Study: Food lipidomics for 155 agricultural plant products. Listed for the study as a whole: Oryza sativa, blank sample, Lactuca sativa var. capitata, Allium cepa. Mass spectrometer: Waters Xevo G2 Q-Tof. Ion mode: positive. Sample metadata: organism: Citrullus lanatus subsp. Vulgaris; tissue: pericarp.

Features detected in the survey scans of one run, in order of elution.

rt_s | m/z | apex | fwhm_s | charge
491 | 724.692 | 1.1e3 | 2 | -
491 | 190.959 | 9.5e2 | 5 | -
491 | 848.775 | 8.9e2 | 2 | -
491 | 654.611 | 7.3e2 | 4 | -
491 | 681.679 | 6.7e2 | 7 | -
491 | 837.772 | 4.9e2 | 2 | -
491 | 745.649 | 4.2e2 | 4 | -
491 | 450.359 | 3.8e2 | 6 | -
491 | 910.795 | 7.4e2 | 5 | -
491 | 155.116 | 4.9e2 | 2 | -
491 | 824.771 | 4.9e2 | 1 | -
491 | 1311.031 | 4.7e2 | 4 | -
491 | 279.165 | 3.3e2 | 4 | -
491 | 967.803 | 7.2e2 | 3 | -
491 | 852.709 | 5.4e2 | 6 | -
491 | 958.839 | 4.9e2 | 3 | -
491 | 156.137 | 3.4e2 | 3 | -
491 | 754.723 | 3.3e2 | 2 | -
492 | 758.561 | 7.3e2 | 3 | -
492 | 1023.883 | 4.6e2 | 3 | -
492 | 823.719 | 3.3e2 | 5 | -
492 | 849.758 | 9.5e2 | 6 | 1
492 | 723.658 | 4.2e2 | 3 | -
492 | 188.959 | 1.3e3 | 12 | -
492 | 663.676 | 8.9e2 | 4 | -
492 | 537.441 | 7.2e2 | 4 | -
492 | 836.762 | 5.7e2 | 5 | -
492 | 171.136 | 5.4e2 | 3 | -
492 | 129.105 | 5.1e2 | 10 | -
492 | 137.102 | 3.1e2 | 4 | -
493 | 663.661 | 6.6e2 | 9 | -
493 | 1008.843 | 4.2e2 | 7 | -
493 | 708.706 | 4.1e2 | 2 | -
494 | 1008.865 | 6.7e2 | 7 | -
494 | 1009.886 | 4.7e2 | 2 | -
494 | 852.732 | 4.0e2 | 6 | -
494 | 962.803 | 3.2e2 | 5 | -
495 | 989.858 | 5.8e2 | 8 | -
495 | 876.797 | 4.5e2 | 9 | -
495 | 139.126 | 4.4e2 | 9 | -
495 | 877.729 | 1.1e3 | 7 | -
495 | 901.805 | 1.1e3 | 8 | 1
495 | 886.775 | 8.9e2 | 4 | -
495 | 942.815 | 7.7e2 | 7 | 1
495 | 706.645 | 5.5e2 | 9 | -
495 | 1003.866 | 4.6e2 | 7 | -
495 | 301.221 | 4.2e2 | 6 | -
495 | 866.787 | 4.1e2 | 6 | -
495 | 931.822 | 3.6e2 | 6 | -
496 | 988.842 | 7.5e2 | 7 | -
496 | 850.787 | 7.0e2 | 7 | -
496 | 724.756 | 5.3e2 | 5 | 1
496 | 780.766 | 5.2e2 | 6 | -
496 | 707.662 | 5.0e2 | 8 | -
496 | 1002.857 | 3.8e2 | 7 | -
496 | 994.860 | 3.5e2 | 7 | -
497 | 738.770 | 1.3e3 | 6 | 1
497 | 893.703 | 5.8e2 | 7 | -
497 | 942.785 | 4.8e2 | 5 | -
497 | 929.813 | 3.3e2 | 7 | -
498 | 710.741 | 9.8e2 | 5 | 1
498 | 902.821 | 3.8e2 | 7 | -
499 | 940.819 | 1.4e3 | 3 | -
499 | 872.574 | 3.6e2 | 7 | -
499 | 158.156 | 3.6e2 | 3 | -
499 | 371.316 | 3.4e2 | 8 | -
499 | 706.656 | 6.3e2 | 6 | -
499 | 207.162 | 4.0e2 | 5 | -
499 | 746.680 | 3.7e2 | 4 | -
499 | 824.786 | 3.6e2 | 5 | -
499 | 137.106 | 3.6e2 | 6 | -
499 | 213.185 | 3.4e2 | 4 | -
500 | 834.741 | 1.1e3 | 8 | -
500 | 142.125 | 6.6e2 | 10 | -
500 | 837.731 | 5.9e2 | 4 | -
500 | 839.779 | 4.7e2 | 3 | -
500 | 155.109 | 4.6e2 | 10 | -
500 | 896.825 | 3.9e2 | 2 | -
500 | 871.570 | 8.1e2 | 6 | -
500 | 427.384 | 4.1e2 | 4 | -
500 | 167.036 | 3.5e2 | 8 | -
500 | 715.687 | 6.9e2 | 3 | -
500 | 739.773 | 5.1e2 | 3 | -
500 | 825.773 | 4.4e2 | 5 | -
501 | 835.759 | 1.0e3 | 4 | -
501 | 913.808 | 9.6e2 | 1 | -
501 | 713.653 | 6.1e2 | 2 | -
501 | 151.120 | 4.4e2 | 11 | -
501 | 674.636 | 4.4e2 | 2 | -
501 | 808.728 | 3.6e2 | 6 | -
501 | 910.767 | 3.2e2 | 4 | -
501 | 147.933 | 1.1e3 | 3 | -
501 | 199.173 | 6.9e2 | 2 | -
501 | 714.655 | 6.7e2 | 4 | 1
501 | 927.821 | 5.7e2 | 7 | -
501 | 864.805 | 3.2e2 | 3 | -
501 | 837.750 | 9.0e2 | 3 | -
501 | 537.443 | 6.0e2 | 5 | -
501 | 207.155 | 4.2e2 | 9 | -
501 | 137.110 | 3.7e2 | 6 | -
501 | 129.104 | 3.6e2 | 9 | -
502 | 673.617 | 1.4e3 | 3 | -
502 | 149.934 | 8.6e2 | 3 | -
502 | 798.735 | 7.6e2 | 5 | -
502 | 866.790 | 5.9e2 | 1 | -
502 | 156.138 | 5.1e2 | 4 | -
502 | 125.108 | 5.0e2 | 11 | -
502 | 862.767 | 4.0e2 | 7 | -
502 | 705.636 | 5.9e2 | 7 | -
502 | 894.547 | 3.4e2 | 2 | -
502 | 706.623 | 3.3e2 | 1 | -
502 | 139.122 | 6.4e2 | 10 | -
502 | 928.793 | 4.7e2 | 4 | -
502 | 737.743 | 3.8e2 | 2 | -
503 | 968.830 | 7.1e2 | 6 | 1
503 | 779.468 | 5.7e2 | 2 | -
503 | 730.649 | 5.1e2 | 3 | 1
503 | 839.767 | 4.9e2 | 3 | -
503 | 114.092 | 4.3e2 | 3 | -
503 | 796.751 | 1.4e3 | 2 | -
503 | 149.022 | 8.9e2 | 4 | -
503 | 912.809 | 6.4e2 | 8 | -
504 | 903.740 | 1.2e3 | 5 | 1
504 | 155.120 | 6.9e2 | 6 | -
504 | 151.126 | 6.0e2 | 9 | -
504 | 901.784 | 1.2e3 | 3 | -
504 | 393.351 | 7.8e2 | 5 | -
504 | 1015.889 | 4.6e2 | 6 | -
504 | 919.736 | 3.9e2 | 4 | -
504 | 157.137 | 3.8e2 | 3 | -
505 | 338.340 | 3.9e2 | 7 | -
505 | 199.169 | 3.4e2 | 5 | -
505 | 746.679 | 3.1e2 | 3 | -
505 | 924.802 | 1.3e3 | 2 | 1
505 | 207.156 | 4.6e2 | 3 | -
506 | 954.821 | 5.4e2 | 6 | -
506 | 690.617 | 4.4e2 | 2 | -
506 | 409.382 | 1.4e3 | 6 | 1
506 | 926.824 | 1.3e3 | 5 | -
506 | 861.761 | 8.3e2 | 5 | -
506 | 811.751 | 6.6e2 | 4 | -
506 | 763.696 | 6.3e2 | 2 | -
507 | 762.711 | 1.0e3 | 2 | -
507 | 860.771 | 1.0e3 | 7 | -
507 | 188.957 | 9.0e2 | 5 | -
507 | 1035.877 | 6.5e2 | 4 | -
507 | 1204.323 | 5.0e2 | 3 | -
507 | 966.829 | 4.3e2 | 1 | -
507 | 156.135 | 4.2e2 | 2 | -
507 | 886.759 | 3.7e2 | 3 | -
507 | 804.750 | 8.5e2 | 2 | -
507 | 1035.889 | 8.0e2 | 4 | 1
507 | 852.792 | 5.0e2 | 3 | 1
507 | 301.224 | 4.4e2 | 4 | -
507 | 902.792 | 4.1e2 | 2 | -
507 | 137.107 | 4.1e2 | 2 | -
507 | 976.828 | 5.6e2 | 2 | -
507 | 756.561 | 3.8e2 | 2 | -
507 | 183.148 | 7.7e2 | 3 | -
507 | 912.785 | 6.6e2 | 2 | -
507 | 1202.340 | 4.5e2 | 5 | 1
507 | 925.809 | 4.2e2 | 3 | -
507 | 893.537 | 4.0e2 | 3 | -
507 | 872.778 | 3.7e2 | 2 | -
508 | 147.932 | 1.1e3 | 13 | -
508 | 763.714 | 6.2e2 | 3 | -
508 | 301.217 | 5.6e2 | 2 | -
508 | 977.816 | 3.8e2 | 4 | -
508 | 251.188 | 3.8e2 | 5 | -
508 | 850.771 | 1.1e3 | 2 | -
508 | 852.773 | 7.1e2 | 5 | -
508 | 863.781 | 6.9e2 | 6 | -
508 | 427.385 | 6.1e2 | 2 | -
508 | 1206.329 | 5.2e2 | 2 | -
508 | 1203.333 | 4.8e2 | 3 | -
508 | 707.644 | 4.5e2 | 2 | -
508 | 886.791 | 8.2e2 | 3 | 1
508 | 861.777 | 5.4e2 | 5 | -
508 | 1037.897 | 3.5e2 | 3 | 1
508 | 537.438 | 3.5e2 | 3 | -
508 | 183.150 | 8.5e2 | 3 | -
508 | 862.777 | 6.3e2 | 4 | -
508 | 706.647 | 4.8e2 | 6 | -
508 | 1204.301 | 4.2e2 | 1 | 1
508 | 1204.368 | 3.4e2 | 2 | -
509 | 171.148 | 7.0e2 | 16 | -
509 | 392.270 | 4.2e2 | 2 | -
509 | 887.773 | 4.0e2 | 2 | -
509 | 965.855 | 3.3e2 | 4 | -
509 | 825.768 | 3.5e2 | 2 | -
509 | 338.347 | 3.2e2 | 4 | -
509 | 853.729 | 8.6e2 | 4 | -
509 | 928.838 | 4.9e2 | 2 | -
509 | 199.172 | 3.7e2 | 7 | -
509 | 886.779 | 7.7e2 | 4 | -
509 | 392.293 | 6.2e2 | 3 | -
509 | 129.100 | 3.7e2 | 5 | -
510 | 155.119 | 5.9e2 | 6 | -
510 | 450.360 | 5.4e2 | 3 | -
510 | 918.807 | 5.0e2 | 4 | 1
